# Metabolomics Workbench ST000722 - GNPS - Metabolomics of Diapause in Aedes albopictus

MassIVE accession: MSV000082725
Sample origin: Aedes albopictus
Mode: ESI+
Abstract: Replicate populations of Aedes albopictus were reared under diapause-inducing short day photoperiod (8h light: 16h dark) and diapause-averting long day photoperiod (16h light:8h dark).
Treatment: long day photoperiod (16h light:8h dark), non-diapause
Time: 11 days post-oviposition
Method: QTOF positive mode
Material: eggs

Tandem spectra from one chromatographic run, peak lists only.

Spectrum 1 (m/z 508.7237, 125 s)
88.1132:0.665,449.2205:1.000,492.3446:0.262

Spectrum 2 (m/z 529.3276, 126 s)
104.1073:0.077,162.9452:0.017,240.0993:0.012,316.9508:0.023,327.2901:0.029,336.6506:0.012,445.1917:0.026,492.2661:0.026,492.3419:0.118,493.3468:0.013,499.7914:0.054,510.3572:0.020,527.6557:0.014,529.3285:1.000

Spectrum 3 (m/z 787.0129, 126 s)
104.1071:0.025,473.2659:0.178,474.2655:0.022,530.6540:0.011,532.3384:1.000,533.3406:0.067,787.0095:0.297

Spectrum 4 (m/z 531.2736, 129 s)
59.0631:0.023,119.0855:0.281,133.0648:0.054,235.1442:0.024,243.1017:0.025,301.1468:0.023,307.1212:0.025,397.1991:0.063,402.7648:0.022,411.1872:0.084,473.2690:0.068,496.3815:0.017,501.7899:0.019,531.2761:1.000

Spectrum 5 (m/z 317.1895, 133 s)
59.0622:0.017,98.9769:0.016,257.2495:0.027,299.1757:0.029,299.1897:0.099,299.2233:0.048,299.2612:0.029,300.1420:0.038,300.1812:0.019,300.2570:0.038,317.1849:1.000

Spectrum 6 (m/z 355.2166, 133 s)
245.2253:0.028,263.2360:0.048,295.1952:1.000,296.1989:0.016,313.2081:0.033,337.2749:0.033,355.2165:0.132

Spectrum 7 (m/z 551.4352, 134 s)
294.8683:0.014,295.1946:1.000,313.2082:0.035,431.1359:0.012,491.1797:0.021,491.2161:0.010,491.3211:0.023,492.2372:0.022,534.2828:0.027,551.4346:0.709

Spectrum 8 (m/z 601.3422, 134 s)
302.2106:0.098,345.0767:0.140,345.2110:1.000,480.9753:0.165,481.1791:0.393,481.2028:0.124,481.2431:0.124,499.2000:0.168,505.3524:0.169,516.3474:0.171,541.1836:0.395,541.2338:0.175,541.4521:0.132,541.4768:0.088

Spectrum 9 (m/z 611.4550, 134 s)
295.1957:0.826,313.2029:0.037,333.2352:0.012,355.2142:0.032,355.2323:0.036,356.0659:0.010,428.3563:0.014,491.1522:0.029,551.4373:1.000,553.2626:0.014,569.4426:0.033,611.4630:0.178

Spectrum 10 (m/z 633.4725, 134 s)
261.0411:0.011,295.1978:0.023,377.1284:0.024,377.1974:0.068,551.4391:0.030,573.3490:0.108,573.4178:1.000,591.4273:0.023

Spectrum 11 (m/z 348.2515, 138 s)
115.0745:0.013,123.1180:0.020,136.0616:0.046,176.9868:0.015,210.9503:0.015,239.2391:0.056,313.1825:0.024,313.2739:0.240,329.9577:0.012,330.9968:0.095,331.1965:0.031,331.2313:0.025,331.2866:0.114,348.2522:1.000

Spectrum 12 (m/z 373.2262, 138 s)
121.1037:0.067,245.2259:0.066,246.2308:0.232,263.2354:0.142,264.2414:0.680,283.2591:0.068,283.2751:0.143,284.2666:0.326,295.1954:1.000,338.2751:0.504,355.2137:0.215,355.2309:0.105,355.2546:0.058,356.2884:0.399

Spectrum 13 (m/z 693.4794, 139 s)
377.1234:0.044,377.1924:0.104,414.2691:0.020,415.2740:0.018,437.2072:0.038,573.3381:0.061,573.4177:1.000,591.4244:0.020,633.4274:0.716,633.5184:0.019,635.4742:0.021,651.4346:0.041,651.4561:0.033,652.4099:0.050

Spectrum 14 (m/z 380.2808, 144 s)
102.1279:0.269,149.0231:0.055,156.9814:0.021,170.9949:0.030,185.0102:0.033,205.0836:0.033,233.0755:0.022,251.0472:0.141,251.0862:0.026,279.1555:0.028,321.2099:1.000,322.2119:0.106,337.1693:0.026,339.1801:0.192

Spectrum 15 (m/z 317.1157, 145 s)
59.0636:0.023,197.0137:0.015,255.1117:0.026,256.2695:0.026,259.2754:0.035,282.2561:0.027,299.2215:0.028,300.2574:0.131,300.2967:0.009,317.1155:1.000

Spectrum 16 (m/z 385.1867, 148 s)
59.0622:0.077,80.9467:0.037,80.9523:0.026,149.0780:0.075,273.0353:0.028,308.2641:0.091,325.2032:1.000,327.2274:0.413,341.2117:0.027,344.2348:0.028,350.3039:0.021,367.2724:0.071,367.3224:0.057,385.1823:0.541

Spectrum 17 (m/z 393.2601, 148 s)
59.0654:0.016,149.0211:0.040,150.0244:0.041,151.0327:0.025,169.0490:0.011,206.0872:0.009,280.1628:0.024,321.9105:0.015,327.2248:0.050,358.3030:0.012,358.3204:0.008,376.2020:0.032,376.2592:0.067,393.2649:1.000

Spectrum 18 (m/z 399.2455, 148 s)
59.0616:0.114,299.1581:0.135,299.1716:0.087,310.2906:0.352,321.2086:0.947,322.1980:0.070,341.1231:0.096,353.3232:0.147,358.2456:0.173,363.2949:0.174,364.3259:0.075,381.2242:0.153,381.3182:0.267,399.2434:1.000

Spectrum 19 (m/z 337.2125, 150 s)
59.0627:0.821,95.0872:0.012,149.1278:0.013,201.0474:0.034,279.0943:0.087,337.2156:1.000

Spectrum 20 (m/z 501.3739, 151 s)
321.2115:0.318,322.2122:0.017,381.1595:0.033,381.1743:0.026,381.2304:0.148,403.2067:0.026,441.1588:0.052,441.2422:0.024,441.2673:0.028,441.2939:0.018,483.1748:0.012,484.3886:0.023,499.8040:0.021,501.3748:1.000

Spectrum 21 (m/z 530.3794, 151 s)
104.1078:0.035,321.2077:0.015,341.3045:0.019,347.3163:0.014,367.3239:0.025,389.3041:0.014,409.2859:0.010,427.2775:0.030,471.3103:0.309,471.3459:0.014,487.2698:0.016,487.2903:0.032,513.3290:0.014,530.3776:1.000

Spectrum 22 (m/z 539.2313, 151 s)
261.1208:0.021,321.1945:0.016,321.2325:0.010,419.1675:0.026,465.2979:0.007,479.1144:0.015,479.2003:0.386,497.2191:0.007,510.1926:0.010,510.2260:0.020,539.2314:1.000

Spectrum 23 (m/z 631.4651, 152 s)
59.0598:0.007,327.2282:0.401,456.3359:0.014,468.4207:0.014,487.2887:0.014,546.3583:0.098,570.2133:0.018,571.2928:0.010,571.3215:0.015,590.4880:0.021,596.4156:0.010,614.4251:0.027,614.4811:0.021,631.4713:1.000

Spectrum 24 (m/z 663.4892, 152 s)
321.2092:0.782,322.2092:0.010,339.2131:0.017,381.2364:0.067,603.3533:0.012,603.4646:1.000,646.4101:0.011

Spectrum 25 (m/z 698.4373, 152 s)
351.2016:0.015,515.3391:0.019,515.3664:0.178,515.3810:0.046,524.3756:0.047,578.3618:0.020,638.1084:0.031,638.1653:0.139,638.1922:0.041,639.3194:0.021,639.3580:0.283,640.4387:0.062,663.4623:0.032,698.4415:1.000

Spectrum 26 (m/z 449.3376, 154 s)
59.0618:1.000,329.2095:0.371,340.2811:0.084,389.2289:0.359,414.3174:0.277

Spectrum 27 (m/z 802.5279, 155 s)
283.2577:0.069,283.2751:0.026,459.2176:0.279,464.2337:0.029,477.2147:0.019,520.2717:0.566,538.2833:0.023,701.4613:0.053,741.4431:0.112,741.4762:0.165,742.4466:0.018,785.5335:0.028,785.5737:0.053,802.5308:1.000

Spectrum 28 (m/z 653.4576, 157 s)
214.1546:0.041,307.2151:0.555,321.2151:0.043,387.2798:0.516,478.8052:0.023,480.3395:1.000,545.3648:0.020,560.3875:0.112,560.4286:0.032,593.3347:0.043,618.4445:0.021,635.4212:0.021,638.4169:0.044,653.4514:0.753

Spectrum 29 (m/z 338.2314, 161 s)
59.0625:1.000,60.0622:0.060,60.0670:0.081,60.0827:0.321,101.0614:0.032,102.0901:0.024,149.0240:0.113,173.0688:0.031,233.1488:0.036,255.0457:0.025,279.1678:0.027,321.2000:0.029,321.2291:0.043,321.2898:0.043

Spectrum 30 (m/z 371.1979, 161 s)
59.0624:0.747,129.0538:0.045,228.1332:0.036,266.9740:0.039,268.9759:0.131,282.2802:0.156,285.1898:0.094,310.3109:0.655,311.2201:0.183,326.3036:0.287,335.2514:0.044,354.2571:0.045,354.3430:0.172,371.1952:1.000

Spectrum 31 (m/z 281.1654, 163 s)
84.0835:0.025,121.0257:0.044,123.0337:0.059,149.0226:0.562,150.0262:0.718,151.0277:1.000,159.9947:0.018,196.1848:0.020,202.0520:0.021,206.0904:0.148,207.0905:0.255,207.1719:0.021,227.1864:0.022,281.1676:0.271

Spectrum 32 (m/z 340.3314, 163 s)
59.0627:1.000,102.0913:0.027,175.0995:0.028,190.1227:0.080,280.0409:0.016,282.2766:0.032,305.2197:0.041,322.2109:0.017,322.2287:0.024,322.2732:0.017,322.3275:0.025,323.2037:0.022,323.2562:0.018,323.2769:0.037

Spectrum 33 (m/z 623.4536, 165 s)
59.0663:0.011,89.0591:0.016,117.0947:0.013,133.0869:0.025,177.1118:0.033,311.1962:0.013,363.7919:0.014,482.3642:0.031,494.2987:0.016,528.2195:0.024,561.2110:0.017,563.2316:0.027,614.9406:0.115,623.4521:1.000

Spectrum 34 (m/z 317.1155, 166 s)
59.0682:0.011,88.1131:0.042,123.1148:0.022,196.9345:0.035,256.9668:0.055,268.2307:0.033,268.2757:0.008,282.2592:0.008,317.1171:1.000

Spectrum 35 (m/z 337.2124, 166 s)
59.0629:1.000,201.0460:0.018,279.0978:0.050,337.2140:0.530

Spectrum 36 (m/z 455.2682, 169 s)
321.2094:1.000,339.2200:0.013,377.2393:0.017,381.1541:0.012,395.1909:0.011,395.2477:0.223,414.2721:0.043,455.2722:0.773

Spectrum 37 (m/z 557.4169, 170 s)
89.0597:0.036,133.0860:0.060,177.1121:0.034,221.1388:0.025,279.0839:0.036,428.7571:0.019,453.1962:0.017,497.1867:0.020,497.2467:0.045,497.3058:0.016,540.4124:0.033,548.8996:0.213,549.4052:0.061,557.4161:1.000

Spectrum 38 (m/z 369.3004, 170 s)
88.1118:0.046,181.0849:0.015,237.1165:0.017,266.9766:0.075,309.2084:0.015,309.2469:0.020,309.2903:0.015,310.2825:0.070,327.0807:0.030,337.2838:0.026,351.2424:0.016,351.3112:0.016,351.3282:0.039,369.2984:1.000

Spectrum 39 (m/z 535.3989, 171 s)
89.0616:0.019,133.0832:0.020,137.0593:0.269,177.1098:0.012,217.0177:0.123,221.1513:0.023,309.1923:0.018,353.2052:0.012,501.2742:0.034,501.2923:0.052,518.3152:1.000,526.8853:0.139,527.3710:0.010,535.3948:0.361

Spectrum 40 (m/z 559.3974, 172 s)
59.0619:0.133,292.1602:0.011,301.1429:0.017,351.2173:0.012,445.9543:0.021,455.1907:0.007,476.0069:0.029,485.2213:0.029,499.1771:0.029,499.2069:0.022,524.0928:0.030,524.3901:0.030,524.4660:0.060,559.3943:1.000

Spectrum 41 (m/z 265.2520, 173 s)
69.0703:0.024,83.0914:0.030,93.0332:0.034,95.0858:0.031,121.0266:0.054,145.0180:0.024,149.0228:1.000,191.0655:0.023,205.0821:0.083,223.9794:0.036,247.1875:0.059,247.2343:0.104,248.1441:0.035,265.2525:0.504

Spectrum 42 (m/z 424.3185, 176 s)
72.0791:0.011,88.1174:0.016,133.0807:0.025,239.1474:0.031,301.2746:0.010,308.2983:0.260,323.2102:0.023,323.2278:0.039,336.3229:0.016,353.3541:0.052,389.3459:0.017,407.3380:0.053,424.3231:1.000

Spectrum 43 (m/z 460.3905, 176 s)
59.0618:0.323,88.1109:0.019,125.0974:0.015,132.1372:0.008,302.1450:0.048,313.2834:0.024,407.3423:0.014,425.3246:0.028,443.2806:0.058,443.3660:0.058,460.3897:1.000

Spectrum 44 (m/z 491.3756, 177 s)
177.1135:0.149,213.0759:0.117,250.0591:0.127,306.1260:0.121,321.2030:0.113,362.2104:0.219,418.2505:0.306,430.2804:0.283,448.2822:1.000,456.3556:0.184,474.2856:0.150,474.3168:0.345,482.8500:0.489,482.8711:0.385

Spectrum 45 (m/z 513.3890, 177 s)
59.0622:0.052,71.0881:0.050,89.0600:0.109,133.0848:0.050,177.1092:0.163,379.1681:0.090,384.2254:0.101,395.2457:0.065,395.2598:0.076,452.2607:0.104,453.2068:0.145,477.2552:0.083,504.8726:0.391,513.3851:1.000

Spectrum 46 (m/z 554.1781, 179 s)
207.0311:0.081,223.0619:0.219,266.9989:0.145,281.0495:0.178,297.0801:0.065,341.0224:0.034,355.0695:0.588,371.1009:1.000,429.0907:0.023,445.1212:0.022,519.1315:0.053,537.1494:0.095,537.4296:0.080,554.1755:0.300

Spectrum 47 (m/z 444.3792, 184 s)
59.0620:0.257,88.1132:0.013,310.2142:0.054,337.2210:0.036,363.2755:0.011,363.2956:0.036,384.2320:0.011,391.3577:0.017,395.3088:0.011,395.3259:0.085,427.3418:0.077,427.3787:0.037,427.3982:0.029,444.3829:1.000

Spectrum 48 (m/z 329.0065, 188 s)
59.0621:0.159,69.0790:0.086,97.1007:0.102,98.9843:0.919,125.1379:0.087,174.9924:0.324,183.0660:0.105,200.0326:0.146,251.0037:0.245,252.9935:0.513,255.2346:0.082,311.3152:0.091,312.2967:0.479,329.0028:1.000

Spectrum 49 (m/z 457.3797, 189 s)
59.0629:0.172,59.0713:0.077,89.1170:0.016,397.3061:0.033,408.3550:0.067,422.3383:0.034,457.3777:1.000

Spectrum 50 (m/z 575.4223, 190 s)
59.0631:0.061,149.0224:0.077,150.0258:0.026,205.0849:0.066,206.0896:0.040,279.1609:0.123,280.1626:0.135,297.1874:0.010,310.2742:0.022,387.3036:0.162,499.3596:0.057,517.3661:0.085,573.5975:0.010,575.4168:1.000

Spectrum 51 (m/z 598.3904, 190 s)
175.1116:0.043,197.0790:0.046,269.1523:0.184,281.1450:0.034,319.1334:0.040,325.2191:0.348,337.2124:0.034,375.1993:0.125,431.2590:0.061,497.3051:0.075,563.4250:0.082,581.3649:0.032,581.4437:0.026,598.3896:1.000

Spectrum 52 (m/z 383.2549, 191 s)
81.0690:0.011,121.1050:0.011,147.1172:0.010,301.1426:0.207,301.1675:0.009,309.2061:0.022,309.2173:0.019,323.2268:0.813,324.2291:0.019,324.3130:0.019,341.2339:0.021,365.3224:0.020,366.2586:0.009,383.2516:1.000

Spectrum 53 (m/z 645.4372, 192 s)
301.0757:0.034,301.1404:1.000,301.2158:0.012,367.2800:0.169,585.4224:0.011,610.4425:0.015,645.4449:0.501

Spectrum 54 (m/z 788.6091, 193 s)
184.0731:0.195,309.2094:0.265,310.2126:0.204,383.2455:0.090,384.2520:0.080,401.2539:0.071,443.2667:0.898,444.2703:1.000,603.5359:0.540,636.4941:0.178,654.5036:0.190,728.5413:0.785,770.5278:0.057,771.5913:0.063

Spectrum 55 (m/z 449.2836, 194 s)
59.0634:0.193,104.9928:0.083,137.0226:0.020,307.2536:0.018,315.2445:0.069,367.2831:1.000,367.3180:0.020,389.2443:0.013,389.2657:0.170,389.3027:0.034,432.3567:0.053

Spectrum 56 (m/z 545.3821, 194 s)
149.0749:0.007,150.0740:0.006,294.2763:0.007,336.2939:0.032,337.2905:0.008,338.2928:0.014,413.3223:0.023,414.3193:0.038,415.3193:0.210,444.2701:0.006,527.3806:0.126,545.3793:1.000

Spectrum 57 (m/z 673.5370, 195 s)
315.2303:0.021,329.2430:1.000,367.2823:0.174,389.2452:0.010,389.2669:0.044,400.2207:0.012,400.2590:0.019,468.3858:0.018,484.3730:0.028,548.0242:0.012,613.5070:0.015,638.1671:0.010,638.5099:0.012,673.5318:0.866

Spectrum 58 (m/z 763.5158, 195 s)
309.2092:0.108,383.2459:0.066,401.2579:0.068,419.2243:0.073,475.2928:0.023,578.5222:0.014,635.4930:0.097,653.5013:0.139,690.4215:0.010,690.4460:0.013,690.4702:0.010,727.5414:0.219,761.0886:0.008,763.5145:1.000

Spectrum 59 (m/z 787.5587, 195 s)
184.0712:0.014,309.2107:0.109,327.2178:0.007,383.2462:0.048,401.2567:0.025,425.2459:0.011,443.2664:0.594,475.2880:0.008,635.4925:0.042,635.5370:0.007,653.5020:0.053,727.5384:0.240,769.5410:0.008,787.5594:1.000

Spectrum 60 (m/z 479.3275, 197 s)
59.0624:0.211,88.1127:0.250,89.1175:0.058,253.2575:0.042,254.2680:0.045,309.2084:0.041,383.2498:0.048,391.2723:0.025,419.2163:0.035,419.2353:0.019,443.2039:0.020,443.2922:0.027,461.3680:0.022,479.3257:1.000

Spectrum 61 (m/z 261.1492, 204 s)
59.0634:0.063,98.9722:1.000,99.9759:0.164,140.0024:0.290,141.0079:0.194,158.9956:0.155,159.0294:0.361,160.0018:0.647,160.0411:0.466,201.0568:0.087,226.1505:0.184

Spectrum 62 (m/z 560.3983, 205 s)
174.1269:0.020,199.1355:0.006,214.1592:0.021,337.2169:0.010,387.2797:0.523,413.2649:0.006,545.3716:0.106,560.3986:1.000

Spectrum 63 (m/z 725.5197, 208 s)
221.1468:0.029,335.1258:0.729,335.2555:0.033,367.2763:0.052,413.2658:0.545,446.3685:0.028,447.3553:0.051,447.3737:0.106,665.1552:0.024,665.4355:0.024,690.4607:0.025,707.4402:0.050,717.0144:0.029,725.5234:1.000

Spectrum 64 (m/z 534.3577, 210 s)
225.0912:0.044,256.3009:0.089,269.1535:0.062,281.1543:0.111,319.1356:0.085,325.2175:0.128,337.2164:0.508,375.1964:0.179,397.0457:0.093,431.2590:0.271,439.1232:0.088,487.3203:0.917,517.3271:0.044,534.3596:1.000

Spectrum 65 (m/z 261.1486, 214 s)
98.9730:1.000,98.9875:0.171,99.9806:0.458,140.0034:0.677,141.0033:0.408,158.9976:0.938,159.0294:0.144,159.0396:0.649,159.9991:0.398,160.0154:0.217,184.1016:0.233,200.9823:0.324,201.0713:0.238,244.1989:0.089

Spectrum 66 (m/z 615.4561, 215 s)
89.0604:0.014,124.0809:0.011,133.0877:0.023,177.1105:0.017,221.1410:0.025,337.1402:0.016,468.3819:0.009,480.7997:0.021,555.2512:0.019,591.3598:0.009,606.9490:0.130,607.4440:0.022,608.3920:0.013,615.4557:1.000

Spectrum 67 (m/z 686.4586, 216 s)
71.0868:0.018,113.1329:0.027,149.0234:0.378,167.0330:0.088,205.0855:0.100,261.1478:0.040,279.1601:0.368,391.2844:1.000,408.3195:0.052,413.2522:0.016,445.1966:0.019,501.2473:0.020,545.4501:0.020,669.4430:0.039

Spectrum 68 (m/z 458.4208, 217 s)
59.0635:0.067,88.1129:1.000,109.0992:0.113,315.1786:0.165,324.2335:0.139,364.9788:0.443,397.2925:0.129,398.2964:0.463,422.4114:0.095,423.3920:0.242,441.2940:0.136,441.3235:0.240,441.3599:0.078,441.4133:0.078

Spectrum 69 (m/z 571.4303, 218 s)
89.0607:0.024,133.0861:0.056,175.0998:0.010,177.1101:0.043,265.1600:0.010,341.3448:0.014,413.2643:0.063,428.2603:0.026,436.7706:0.019,547.3268:0.011,554.3063:0.011,562.9166:0.255,563.4174:0.042,571.4288:1.000

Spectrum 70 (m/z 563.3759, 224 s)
137.0587:0.219,173.0792:0.090,217.0135:0.071,285.1300:0.019,285.1657:0.146,295.3051:0.018,413.2756:0.017,519.2364:0.015,529.3115:0.049,529.3373:0.025,545.2396:0.011,545.3833:0.023,546.3488:1.000,546.9415:0.011

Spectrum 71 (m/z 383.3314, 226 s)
59.0633:0.013,81.0700:0.013,159.1136:0.012,173.1342:0.012,185.1288:0.017,197.1301:0.021,211.1455:0.021,213.1654:0.014,225.1640:0.041,239.1810:0.019,301.1414:0.133,323.2844:0.012,365.3176:0.167,383.3290:1.000

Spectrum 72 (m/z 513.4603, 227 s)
59.0616:0.223,297.2197:0.024,318.3138:0.030,327.2218:0.025,335.3146:0.025,379.3533:0.027,453.1689:0.132,453.3759:0.065,468.3617:0.030,478.4089:0.117,495.3376:0.053,495.4542:0.061,496.3909:0.038,513.4636:1.000

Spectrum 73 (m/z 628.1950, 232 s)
207.0319:0.054,223.0639:0.216,241.0727:0.031,266.9993:0.157,281.0508:0.161,297.0801:0.059,341.0197:0.159,355.0703:0.817,371.1013:1.000,429.0872:0.138,445.1206:0.254,593.1615:0.089,611.1701:0.059,628.1956:0.799

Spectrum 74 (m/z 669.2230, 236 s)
59.0626:0.137,184.0726:0.010,279.0949:0.014,413.2648:0.018,667.0799:0.008,669.2241:1.000

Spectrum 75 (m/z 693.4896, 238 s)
174.1268:0.287,301.1395:0.065,302.1449:0.058,303.1460:0.039,347.2479:0.361,413.2685:0.098,414.2680:0.190,415.2740:0.159,520.3738:0.042,676.3548:0.007,678.4431:0.007,678.4726:0.007,691.2927:0.008,693.4897:1.000

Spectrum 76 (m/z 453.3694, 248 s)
180.1760:0.029,181.1742:0.031,208.2046:0.099,209.2067:0.125,226.2110:0.010,227.2184:0.020,336.3362:0.024,337.3283:0.031,392.9834:0.007,417.3910:0.007,435.3980:0.344,435.4485:0.007,453.3679:1.000

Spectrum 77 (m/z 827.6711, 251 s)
348.2527:0.022,359.2684:0.012,391.3020:0.013,413.2670:0.189,414.2780:0.011,435.3770:0.058,436.3843:0.137,437.3072:0.011,437.3385:0.013,437.3970:1.000,767.5406:0.047,809.4822:0.011,809.5281:0.011

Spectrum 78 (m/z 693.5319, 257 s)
115.1113:0.013,173.1534:0.039,175.1305:0.013,231.1966:0.018,301.1406:0.124,302.1435:0.138,303.1485:0.072,413.2669:0.213,414.2698:0.407,415.2732:0.345,633.2739:0.015,633.4305:0.015,685.0203:0.047,693.5275:1.000

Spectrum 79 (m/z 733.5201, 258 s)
184.0729:0.053,347.2502:0.019,387.2789:0.663,544.3751:0.013,545.3708:0.015,560.4013:0.508,574.4926:0.099,592.4861:0.018,592.5094:0.017,715.4667:0.017,715.5062:0.060,715.5399:0.014,718.4927:0.041,733.5229:1.000

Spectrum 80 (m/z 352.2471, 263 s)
59.0645:0.020,74.0982:1.000,81.0736:0.023,88.1158:0.030,123.1142:0.022,149.0234:0.024,269.1256:0.032,270.2782:0.303,279.0814:0.032,279.1103:0.087,281.2915:0.054,335.2044:0.036,335.3000:0.036,352.2467:0.537

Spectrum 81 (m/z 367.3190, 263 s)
88.0782:0.015,88.1129:0.511,89.1164:0.161,149.0242:0.017,279.0950:0.005,279.1671:0.006,280.0985:0.019,317.3073:0.009,322.3074:0.049,367.3182:1.000

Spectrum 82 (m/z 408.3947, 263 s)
57.0739:0.018,59.0632:0.015,71.0864:0.039,113.1321:0.040,121.0295:0.023,149.0232:1.000,167.0344:0.148,250.1675:0.015,261.1471:0.033,279.1587:0.123,391.2853:0.872,408.3989:0.031

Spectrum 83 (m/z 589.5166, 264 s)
59.0629:0.130,88.1072:0.008,311.2707:0.010,529.2527:0.005,571.4929:0.010,589.5109:1.000

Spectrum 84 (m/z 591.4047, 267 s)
137.0599:0.189,217.0158:0.069,557.3514:0.056,574.3746:1.000,591.4123:0.288

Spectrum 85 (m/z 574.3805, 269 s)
137.0581:0.143,149.0227:0.395,184.1416:0.020,205.0854:0.404,217.0160:0.067,279.1586:1.000,296.1878:0.020,480.4294:0.010,539.3853:0.011,539.4339:0.084,557.3639:0.089,557.4397:0.027,574.3769:0.842

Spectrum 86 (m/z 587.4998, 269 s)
59.0631:1.000,208.2073:0.109,552.5220:0.118

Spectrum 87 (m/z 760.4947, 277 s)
184.0737:0.196,325.2176:0.112,337.2169:0.060,375.1968:0.096,425.1749:0.088,431.2590:0.213,481.2385:0.101,487.3246:0.136,537.2917:0.091,571.4677:0.067,575.5040:0.159,687.4038:0.075,743.4767:0.093,760.4982:1.000

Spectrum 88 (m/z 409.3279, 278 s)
71.0854:0.028,113.1333:0.022,149.0241:0.540,150.0260:0.236,167.0343:0.057,168.0384:0.049,262.1621:0.039,279.1560:0.030,280.1604:0.057,307.2079:0.015,350.3336:0.012,391.4041:0.013,392.2883:0.466,409.3281:1.000

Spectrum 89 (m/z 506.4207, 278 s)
88.1126:0.361,116.1031:0.020,116.1406:0.020,149.0245:0.012,171.1371:0.077,227.2003:0.017,321.1345:0.020,360.1788:0.012,377.1853:0.062,419.3410:0.017,433.2290:0.021,471.4393:0.018,489.3085:0.139,506.4153:1.000

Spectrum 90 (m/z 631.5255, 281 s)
59.0616:0.252,208.2018:0.112,301.1368:0.058,307.2918:0.052,307.3112:0.039,308.3110:0.111,472.4466:0.169,472.4655:0.048,490.4583:1.000,490.4901:0.082,571.3165:0.071,613.4584:0.055,613.4949:0.074,613.5791:0.193

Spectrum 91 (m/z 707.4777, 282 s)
71.0625:0.048,282.2802:0.035,317.1127:0.047,358.0652:0.037,413.2673:0.020,429.2353:0.121,432.0641:0.016,448.1135:0.033,522.4366:0.017,522.4528:0.035,566.5008:0.041,647.3779:0.025,647.4587:0.025,707.4825:1.000
